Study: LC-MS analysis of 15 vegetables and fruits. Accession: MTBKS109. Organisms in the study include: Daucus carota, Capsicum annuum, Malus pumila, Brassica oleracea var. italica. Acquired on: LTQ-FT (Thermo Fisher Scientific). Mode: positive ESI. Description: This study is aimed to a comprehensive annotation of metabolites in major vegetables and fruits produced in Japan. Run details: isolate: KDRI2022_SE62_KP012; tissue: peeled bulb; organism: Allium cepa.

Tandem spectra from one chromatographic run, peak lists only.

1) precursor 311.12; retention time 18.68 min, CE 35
165.05 : 2; 181.95 : 100; 265.09 : 4; 292.38 : 2; 293.07 : 4

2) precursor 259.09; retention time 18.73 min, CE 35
129.88 : 100

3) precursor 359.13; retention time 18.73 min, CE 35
113.96 : 3; 136.04 : 2; 160.03 : 2; 177.98 : 100; 182.02 : 9; 271.80 : 4; 286.05 : 9; 313.05 : 46; 314.93 : 5; 316.00 : 2; 340.95 : 9; 342.04 : 3

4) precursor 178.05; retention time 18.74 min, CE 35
87.80 : 100; 113.91 : 6; 159.90 : 31

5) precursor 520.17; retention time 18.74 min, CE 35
177.91 : 100; 265.27 : 3; 269.19 : 4; 270.61 : 2; 296.16 : 3; 337.95 : 7; 340.27 : 11; 357.62 : 5; 390.93 : 15; 503.12 : 4; 504.21 : 3

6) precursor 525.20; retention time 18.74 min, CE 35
165.04 : 17; 165.99 : 8; 181.92 : 100; 183.04 : 75; 361.92 : 2; 362.94 : 3; 395.99 : 4; 507.17 : 3

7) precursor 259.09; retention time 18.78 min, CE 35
129.87 : 100

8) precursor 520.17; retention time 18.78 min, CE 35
177.96 : 100; 224.42 : 3; 265.14 : 4; 295.10 : 7; 371.48 : 2; 390.84 : 16; 392.13 : 5; 418.51 : 6; 429.92 : 7; 447.12 : 3; 475.48 : 7; 502.22 : 5; 503.33 : 4

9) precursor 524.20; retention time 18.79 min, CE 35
164.98 : 18; 166.04 : 9; 182.02 : 100; 183.06 : 73; 344.02 : 4; 345.01 : 3; 362.27 : 7; 363.17 : 2; 395.02 : 3; 396.09 : 2

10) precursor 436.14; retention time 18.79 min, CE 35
217.07 : 6; 307.03 : 4; 346.08 : 100; 390.99 : 2

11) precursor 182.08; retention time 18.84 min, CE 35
135.95 : 27; 164.89 : 100

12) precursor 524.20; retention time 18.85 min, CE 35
164.93 : 16; 181.95 : 100; 343.97 : 2
